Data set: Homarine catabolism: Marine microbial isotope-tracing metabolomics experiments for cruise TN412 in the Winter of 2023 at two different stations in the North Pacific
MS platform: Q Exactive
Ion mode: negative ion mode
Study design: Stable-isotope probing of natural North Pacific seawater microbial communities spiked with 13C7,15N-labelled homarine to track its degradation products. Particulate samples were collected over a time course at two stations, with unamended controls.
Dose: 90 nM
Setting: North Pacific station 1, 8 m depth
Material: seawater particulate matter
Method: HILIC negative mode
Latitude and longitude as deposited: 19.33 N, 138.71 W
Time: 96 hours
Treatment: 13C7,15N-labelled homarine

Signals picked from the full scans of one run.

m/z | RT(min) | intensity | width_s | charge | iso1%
100.039 | 0.08 | 4.7e5 | 3 | - | -
158.035 | 0.08 | 3.4e5 | 7 | - | -
165.041 | 0.08 | 3.1e5 | 7 | - | -
128.034 | 0.08 | 2.8e5 | 4 | - | -
112.998 | 0.08 | 2.7e5 | 4 | - | -
99.008 | 0.08 | 1.4e5 | 5 | - | -
89.023 | 0.08 | 1.1e5 | 8 | - | -
124.014 | 0.09 | 4.3e5 | 3 | - | -
96.959 | 0.09 | 4.0e5 | 5 | - | -
76.969 | 0.09 | 3.5e5 | 6 | - | -
63.991 | 0.09 | 3.0e5 | 8 | - | -
88.003 | 0.09 | 2.8e5 | 6 | - | -
161.913 | 0.09 | 2.0e5 | 5 | - | -
84.950 | 0.09 | 1.8e5 | 5 | - | -
62.984 | 0.09 | 1.7e5 | 6 | - | -
101.982 | 0.09 | 1.2e5 | 9 | - | -
123.008 | 0.09 | 7.1e4 | 4 | - | -
137.024 | 0.09 | 6.7e4 | 6 | - | -
115.003 | 0.13 | 3.6e5 | 7 | - | -
85.028 | 0.13 | 3.5e5 | 15 | - | -
61.002 | 0.14 | 2.0e5 | 5 | - | -
112.985 | 0.14 | 5.5e4 | 6 | - | -
213.089 | 0.16 | 1.8e5 | 18 | - | -
227.105 | 0.16 | 1.0e5 | 5 | - | -
61.027 | 0.16 | 7.3e4 | 45 | - | -
257.116 | 0.16 | 7.3e4 | 14 | - | -
241.085 | 0.16 | 6.7e4 | 20 | - | -
242.105 | 0.16 | 6.3e4 | 19 | - | -
223.074 | 0.16 | 6.0e4 | 31 | - | -
197.083 | 0.16 | 6.0e4 | 22 | - | -
119.043 | 0.16 | 6.0e4 | 18 | - | -
220.084 | 0.16 | 5.4e4 | 14 | - | -
172.062 | 0.17 | 3.1e5 | 27 | - | -
89.013 | 0.17 | 2.9e5 | 20 | - | -
225.089 | 0.17 | 1.6e5 | 20 | - | -
100.985 | 0.17 | 1.4e5 | 37 | - | -
187.073 | 0.17 | 9.4e4 | 23 | - | -
230.105 | 0.17 | 8.2e4 | 15 | - | -
224.094 | 0.17 | 6.5e4 | 19 | - | -
255.100 | 0.17 | 6.0e4 | 22 | - | -
